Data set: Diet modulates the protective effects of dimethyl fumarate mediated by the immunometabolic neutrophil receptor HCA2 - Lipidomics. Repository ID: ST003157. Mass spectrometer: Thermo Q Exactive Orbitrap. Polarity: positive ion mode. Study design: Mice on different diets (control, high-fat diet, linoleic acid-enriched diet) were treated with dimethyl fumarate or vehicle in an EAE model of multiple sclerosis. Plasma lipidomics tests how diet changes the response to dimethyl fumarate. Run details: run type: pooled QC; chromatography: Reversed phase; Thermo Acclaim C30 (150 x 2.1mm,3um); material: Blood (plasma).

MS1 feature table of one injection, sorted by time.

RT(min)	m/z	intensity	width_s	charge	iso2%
11.86	797.655	2.5e6	15	1	-
11.86	1714.193	1.9e6	17	1	59
11.86	1588.161	1.8e6	17	1	77
11.86	798.542	1.6e6	12	1	-
11.86	635.541	1.2e6	10	-	-
11.86	835.100	1.1e6	25	-	-
11.86	836.110	1.1e6	17	-	-
11.86	824.110	9.3e5	12	-	-
11.86	1629.199	7.7e5	19	1	77
11.86	871.664	7.4e5	35	-	-
11.86	1062.561	6.3e5	27	1	-
11.86	1273.389	5.8e5	16	2	-
11.86	1782.182	5.5e5	19	-	-
11.86	1283.385	3.4e5	22	-	-
11.91	919.576	2.5e6	27	1	22
11.91	850.571	2.3e6	25	1	26
11.91	970.574	1.9e6	31	1	-
11.91	791.615	1.6e6	29	-	-
11.91	864.573	9.7e5	33	-	-
11.91	916.601	9.3e5	26	1	-
11.91	775.529	6.6e5	12	-	-
11.91	1607.211	4.4e5	26	-	-
11.91	929.598	3.6e5	27	-	-
11.97	816.588	2.1e6	16	1	-
11.97	613.556	1.1e6	16	1	-
11.97	1532.201	6.9e5	14	-	-
11.97	819.639	4.2e5	11	-	-
11.97	829.605	4.1e5	11	-	-
12.01	742.574	5.3e6	18	1	-
12.01	1580.198	1.0e6	16	1	83
12.01	1038.561	8.8e5	28	1	-
12.01	892.558	8.7e5	31	-	-
12.01	1554.185	7.1e5	13	1	-
12.01	1558.213	7.1e5	16	1	-
12.01	821.590	3.8e5	16	-	-
12.01	764.619	3.8e5	13	-	-
12.01	1052.577	2.7e5	20	-	-
12.01	961.552	2.6e5	21	-	-
12.01	802.097	2.5e5	12	-	-
12.01	1056.556	1.8e5	16	-	-
12.01	1028.533	1.7e5	14	-	-
12.06	872.657	6.3e5	36	1	-
12.06	1106.551	5.5e5	25	1	-
12.06	1637.234	4.7e5	10	-	-
12.06	1174.540	2.9e5	20	-	-
12.06	793.621	2.6e5	14	-	-
12.06	841.099	1.8e5	14	-	-
12.10	846.599	6.5e6	18	1	-
12.10	914.586	1.3e6	21	1	-
12.10	771.640	6.6e5	16	-	-
12.10	754.575	6.4e5	14	1	-
12.10	1468.891	4.3e5	11	1	-
12.10	1490.875	3.0e5	10	1	-
12.10	982.575	3.0e5	13	1	-
12.10	1012.545	2.8e5	24	-	-
12.10	1123.542	1.7e5	11	-	-
12.13	1375.077	3.2e5	13	1	-
12.13	972.542	1.9e5	21	-	-
12.13	862.574	1.9e5	9	-	-
12.13	867.548	1.7e5	18	-	-
12.17	563.465	1.6e6	16	1	-
12.17	861.686	4.2e5	10	1	-
12.17	931.579	3.3e5	13	1	-
12.17	827.665	2.8e5	13	1	-
12.17	883.669	2.5e5	13	-	-
12.17	905.562	1.8e5	13	-	-
12.20	794.571	2.7e6	11	1	-
12.20	653.551	5.6e5	13	1	-
12.20	816.551	4.1e5	11	1	-
12.20	838.537	3.8e5	11	-	-
12.20	944.557	3.7e5	27	-	-
12.20	804.592	2.5e5	11	-	-
12.20	709.517	2.1e5	16	-	-
12.20	1335.079	1.7e5	11	-	-
12.24	639.497	2.6e6	14	1	11
12.24	631.567	1.8e6	14	1	14
12.24	691.529	1.7e6	11	1	15
12.24	770.571	1.5e6	11	1	-
12.24	702.545	1.2e6	17	1	-
12.24	913.578	6.7e5	11	-	-
12.24	634.542	6.3e5	14	-	-
12.24	908.624	6.2e5	14	1	-
12.24	629.552	6.1e5	14	1	-
12.24	686.573	5.9e5	11	1	-
12.24	935.564	4.5e5	9	1	-
12.24	669.546	3.6e5	11	1	-
12.24	792.553	3.5e5	11	1	-
12.24	256.300	3.3e5	55	-	-
12.24	1401.092	3.2e5	9	-	-
12.24	599.504	3.2e5	11	-	-
12.24	617.515	2.9e5	11	1	-
12.24	1129.959	2.3e5	9	1	-
12.24	746.514	2.2e5	11	1	-
12.24	655.470	1.8e5	11	-	-
12.27	778.576	8.7e6	13	1	13
12.27	589.481	6.0e6	14	1	9
12.27	800.560	1.8e6	16	1	13
12.27	637.557	1.8e6	13	1	-
12.27	549.489	1.1e6	14	1	-
12.27	822.541	1.1e6	13	1	-
12.27	584.526	4.9e5	14	1	-
12.27	890.526	4.6e5	10	1	-
12.27	1155.974	4.1e5	10	1	-
12.27	958.515	3.2e5	10	1	-
12.27	724.527	2.9e5	11	-	-
12.27	605.455	2.6e5	11	-	-
12.27	907.520	1.8e5	10	-	-
12.32	958.691	1.8e6	14	1	19
12.32	643.531	1.5e6	14	1	-
12.32	625.520	1.0e6	14	1	-
12.32	681.486	9.8e5	14	1	-
12.32	1232.005	3.8e5	11	-	-
12.32	980.674	3.1e5	11	-	-
12.36	822.637	4.9e6	22	1	-
12.36	660.557	3.4e6	14	1	12
12.36	844.619	1.0e6	22	1	-
12.36	728.561	5.5e5	22	1	-
12.36	589.556	4.8e5	14	1	-
12.36	339.289	3.6e5	14	-	-
12.36	1451.108	2.5e5	17	1	-
12.36	1094.547	1.9e5	11	-	-
12.41	615.496	6.0e6	15	1	8
12.41	770.606	4.0e6	17	1	-
12.41	890.586	2.5e6	20	1	-
12.41	792.589	6.4e5	17	1	-
12.41	907.575	4.5e5	23	1	-
12.41	1465.121	4.4e5	12	-	-
12.41	958.573	4.3e5	23	1	-
12.41	1503.136	3.2e5	20	1	-
12.41	1402.095	3.0e5	26	-	-
12.41	859.664	2.9e5	20	-	-
12.41	1026.562	2.6e5	23	-	-
12.41	880.555	1.9e5	12	-	-
12.47	774.542	2.6e6	15	1	-
12.47	984.706	1.8e6	12	1	20
12.47	611.541	1.8e6	12	1	-
12.47	928.601	1.6e6	23	1	19
12.47	1526.867	1.6e6	15	1	34
12.47	575.504	1.6e6	18	-	-
12.47	774.930	9.8e5	18	2	-
12.47	1608.132	8.9e5	12	1	-
12.47	1464.894	8.9e5	15	1	64
12.47	605.551	8.4e5	15	1	-
12.47	850.630	8.0e5	29	1	-
12.47	1552.171	7.3e5	15	1	-
12.47	886.591	7.2e5	20	1	20
12.47	1516.379	6.9e5	12	-	-
12.47	1477.121	6.8e5	15	1	47
12.47	1594.857	5.9e5	15	1	-
12.47	1175.238	5.0e5	12	-	-
12.47	1279.822	4.7e5	28	1	-
12.47	1516.881	4.5e5	12	-	-
12.47	1415.103	4.4e5	12	1	-
12.47	1527.369	4.4e5	12	-	-
12.47	1590.178	4.2e5	15	1	-
12.47	1588.158	4.2e5	12	-	-
12.47	1170.245	4.2e5	15	2	-
12.47	801.543	3.8e5	12	-	-
12.47	411.346	3.8e5	15	-	-
12.47	864.509	3.7e5	15	-	-
12.47	1215.228	3.6e5	12	-	-
12.47	932.500	2.7e5	15	-	-
12.47	392.292	2.2e5	12	-	-
12.47	996.592	2.1e5	20	-	-
12.47	805.558	1.9e5	36	-	-
12.52	812.537	1.9e6	19	1	-
12.52	1634.214	1.2e6	12	1	48
12.52	1564.167	1.1e6	15	1	60
12.52	1672.223	9.8e5	15	1	51
12.52	1612.230	8.7e5	15	1	46
12.52	1180.734	8.7e5	15	2	-
12.52	1197.982	6.7e5	22	1	33
12.52	1586.145	6.2e5	18	-	-
12.52	1630.211	5.0e5	12	1	58
12.52	828.599	4.5e5	12	2	-
12.52	1576.052	4.2e5	11	2	-
12.52	2295.520	4.2e5	12	-	-
12.52	1234.406	4.0e5	11	2	-
12.52	1620.196	4.0e5	15	-	-
12.52	888.648	3.9e5	17	-	-
12.52	945.593	3.8e5	18	-	-
12.52	1608.228	3.6e5	15	1	-
12.52	870.669	3.5e5	23	-	-
12.52	848.106	3.2e5	16	-	-
12.52	890.663	2.2e5	28	-	-
12.57	600.520	7.4e6	17	-	-
12.57	1646.206	2.3e6	15	1	63
12.57	1624.224	2.3e6	17	1	48
12.57	919.575	1.7e6	19	1	15
12.57	850.573	1.7e6	19	1	-
12.57	621.450	8.8e5	14	1	-
12.57	1038.561	8.2e5	19	-	-
12.57	835.099	8.2e5	14	1	-
12.57	871.669	7.8e5	19	1	-
12.57	628.551	7.8e5	19	-	-
12.57	916.602	7.1e5	17	1	-
12.57	503.107	6.3e5	11	-	-
12.57	725.164	5.4e5	14	-	-
12.57	1240.402	4.6e5	11	2	-
12.57	1587.542	3.6e5	12	-	-
12.57	1418.089	3.0e5	11	-	-
12.57	1229.404	2.6e5	16	-	-
12.57	898.686	2.0e5	15	-	-
12.57	1275.400	1.7e5	11	-	-
12.61	766.611	2.9e6	25	1	13
12.61	970.573	1.5e6	19	1	19
12.61	1187.962	1.5e6	14	1	30
12.61	892.557	7.7e5	14	-	-
12.61	1106.551	5.4e5	19	1	-
12.61	383.315	5.1e5	13	-	-
12.61	439.378	3.7e5	11	-	-
12.61	987.563	3.6e5	17	-	-
12.61	657.581	2.7e5	11	-	-
12.61	960.543	2.7e5	25	-	-
12.61	985.592	1.9e5	22	-	-
12.66	704.559	2.4e5	25	-	-
12.66	943.611	2.3e5	10	-	-
12.70	807.636	7.3e6	16	1	12
12.70	848.652	4.2e6	19	1	13
12.70	862.628	4.1e6	31	1	-
12.70	875.624	7.2e5	13	1	-
12.70	870.635	7.2e5	19	1	-
12.70	1168.229	5.4e5	10	2	-
12.74	1473.916	7.8e6	13	1	41
12.74	1500.853	1.3e6	10	1	42
12.74	1427.104	1.2e6	10	1	-
12.74	761.922	1.0e6	13	2	-
12.74	934.690	1.0e6	13	-	-
12.74	1438.878	8.2e5	10	-	-
12.74	884.615	7.5e5	13	1	-
12.74	1156.732	4.0e5	10	-	-
12.74	734.605	1.8e5	13	-	-
12.78	575.503	5.2e6	11	1	-
12.78	610.541	4.6e6	14	1	-
12.78	781.621	4.5e6	13	1	-
12.78	794.603	4.1e6	11	1	-
12.78	852.570	3.6e6	13	1	15
12.78	805.630	5.6e5	10	-	-
12.78	866.656	4.1e5	13	-	-
12.83	1403.105	7.2e6	12	1	36
12.83	641.512	6.5e6	15	1	8
12.83	821.622	1.4e6	14	-	-
12.83	1622.201	1.3e6	9	-	-
12.83	716.595	1.0e6	17	-	-
12.83	1222.345	8.3e5	12	-	-
12.83	337.273	6.2e5	15	-	-
12.83	1546.174	5.4e5	9	-	-
12.83	797.590	4.5e5	11	-	-
12.83	639.572	3.3e5	21	-	-
12.88	1550.208	7.5e6	16	1	43
12.88	754.574	7.4e6	16	1	15
12.88	1572.191	4.8e6	12	1	78
12.88	728.559	3.9e6	19	1	-
12.88	1624.216	3.3e6	22	1	57
12.88	613.556	2.2e6	16	1	-
12.88	1217.913	1.8e6	19	1	-
12.88	1516.167	1.5e6	12	1	-
12.88	1191.394	1.5e6	12	2	-
12.88	1583.207	1.4e6	16	1	-
12.88	1218.414	1.2e6	22	-	-
12.88	847.663	1.1e6	35	-	-
12.88	810.676	1.0e6	22	-	-
12.88	1234.383	9.5e5	19	-	-
12.88	1680.206	7.3e5	16	1	-
12.88	752.529	6.7e5	28	-	-
12.94	636.556	8.8e6	16	1	-
12.94	601.518	8.5e6	16	1	13
12.94	1666.194	6.9e6	19	1	58
12.94	1993.014	6.3e6	13	1	-
12.94	826.571	4.7e6	28	1	23
12.94	850.631	3.7e6	16	1	18
12.94	1542.182	3.0e6	13	1	46
12.94	1193.411	2.7e6	16	2	-
12.94	1632.201	2.7e6	16	2	-
12.94	2385.817	2.6e6	13	1	-
12.94	1666.693	1.9e6	13	1	-
12.94	1585.706	1.4e6	13	2	-
12.94	1596.179	1.4e6	16	1	-
12.94	619.529	1.3e6	12	-	-
12.94	1272.391	1.3e6	22	2	-
12.94	1982.022	1.3e6	13	-	-
12.94	2025.999	1.2e6	13	2	-
12.94	1560.231	1.1e6	13	1	-
12.94	793.629	1.1e6	19	-	-
12.94	1627.684	1.1e6	16	-	-
12.94	1640.703	1.1e6	13	2	-
12.94	1646.210	8.3e5	25	-	-
12.94	1582.207	8.1e5	12	-	-
12.94	1251.908	5.9e5	22	-	-
12.94	1615.178	5.2e5	22	-	-
12.94	1548.176	4.2e5	19	-	-
12.98	788.557	7.1e6	16	1	-
12.98	826.631	6.1e6	19	1	17
12.98	1992.512	5.4e6	13	1	-
12.98	1215.930	3.8e6	16	2	-
12.98	811.099	3.8e6	22	1	-
12.98	1238.396	3.7e6	19	2	-
12.98	799.607	2.4e6	19	2	-
12.98	788.736	2.4e6	16	1	-
12.98	2004.539	2.4e6	16	-	-
12.98	1609.734	2.2e6	13	2	-
12.98	2004.031	2.1e6	13	1	-
12.98	1643.728	1.1e6	13	2	-
12.98	2454.803	1.1e6	13	-	-
12.98	1683.182	1.0e6	22	1	-
12.98	770.570	9.7e5	13	1	-
12.98	1233.380	9.2e5	13	2	-
12.98	845.091	8.1e5	16	-	-
12.98	1652.229	7.3e5	16	-	-
12.98	1607.211	6.6e5	16	-	-
12.98	872.567	6.6e5	22	1	-
12.98	1629.696	6.4e5	13	-	-
12.98	846.672	5.8e5	27	-	-
12.98	801.113	5.5e5	19	-	-
12.98	780.590	5.5e5	27	-	-
12.98	1258.917	5.2e5	22	-	-
12.98	1267.876	5.0e5	16	2	-
13.05	1249.925	1.8e6	13	2	-
13.05	751.525	1.3e6	25	-	-
13.05	990.703	1.3e6	13	-	-
13.05	1734.186	1.3e6	19	1	43
13.05	1306.385	1.0e6	19	2	-
13.05	1689.248	1.0e6	10	1	-
13.05	1678.219	9.2e5	16	-	-
13.05	1284.420	9.1e5	19	1	-
13.05	1246.890	8.6e5	22	2	-
13.05	822.125	7.8e5	13	-	-
13.05	1340.883	7.5e5	19	-	-
13.05	1234.887	6.6e5	19	1	-
13.05	849.617	5.2e5	40	-	-
13.10	946.574	3.4e6	21	1	-
13.10	901.637	2.1e6	19	1	-
13.10	892.602	1.6e6	30	1	-
13.10	742.609	7.8e5	29	-	-
13.10	960.593	6.0e5	21	-	-
13.10	1374.871	4.5e5	9	-	-
13.10	969.624	4.1e5	12	-	-
13.15	864.648	5.0e6	20	1	17
13.15	895.576	3.9e6	30	1	-
13.15	868.555	1.6e6	30	1	43
13.15	1014.562	1.6e6	20	1	-
13.15	1082.549	1.0e6	16	-	-
13.15	886.628	7.4e5	13	1	-
13.15	963.565	6.2e5	18	-	-
13.15	902.589	3.8e5	24	-	-
13.15	669.544	3.1e5	13	-	-
13.15	1096.567	3.0e5	18	1	-
13.15	1004.531	3.0e5	15	-	-
13.15	1099.538	2.7e5	11	-	-
13.15	1031.550	2.4e5	21	-	-
13.20	804.631	1.6e6	15	1	-
13.20	1479.139	6.7e5	11	1	52
13.20	1150.536	6.0e5	15	-	-
13.20	782.654	4.6e5	10	1	-
13.20	936.544	4.1e5	16	-	-
13.20	1595.248	3.7e5	10	-	-
13.20	876.571	2.7e5	36	-	-
13.20	1126.764	2.7e5	10	-	-
13.25	691.528	1.3e6	15	1	15
13.25	1482.905	7.0e5	12	1	75
13.25	686.573	6.2e5	15	1	-
13.25	764.641	5.5e5	10	1	-
13.25	929.733	4.7e5	12	-	-
13.25	1189.791	4.6e5	10	-	-
13.25	734.606	4.1e5	18	1	-
13.25	824.107	4.0e5	15	-	-
13.25	1504.887	3.7e5	12	1	84
13.25	1167.811	3.5e5	12	1	-
13.25	602.587	3.2e5	10	-	-
13.25	1500.933	3.0e5	12	1	-
13.25	1650.228	3.0e5	9	-	-
13.25	1518.185	2.5e5	9	1	-
13.25	663.575	2.2e5	26	-	-
13.25	1456.140	1.8e5	15	-	-
13.29	730.576	3.6e6	12	1	10
13.29	589.556	1.2e6	15	1	-
13.29	858.600	2.6e5	22	-	-
13.29	873.686	2.2e5	12	-	-
13.29	1628.254	2.2e5	12	-	-
13.29	910.515	1.9e5	15	-	-
13.32	807.636	6.2e6	17	1	14
13.32	822.636	4.3e6	19	1	-
13.32	860.614	3.6e6	17	1	-
13.32	904.602	3.1e6	22	1	16
13.32	778.577	2.2e6	15	1	-
13.32	1398.150	2.1e6	12	1	42
13.32	698.256	1.4e6	12	1	51
13.32	1424.164	9.4e5	12	1	44
13.32	738.625	8.6e5	12	1	-
13.32	921.592	7.5e5	20	1	-
13.32	756.636	7.2e5	12	1	-
13.32	752.558	6.6e5	15	1	-
13.32	972.591	6.4e5	21	1	-
13.32	928.602	6.3e5	17	1	-
13.32	852.590	4.9e5	12	1	-
13.32	774.542	4.7e5	15	1	-
13.32	1040.579	4.5e5	41	1	-
13.32	772.587	2.5e5	22	-	-
13.36	1198.092	6.2e6	10	1	25
13.36	570.548	6.1e6	12	1	8
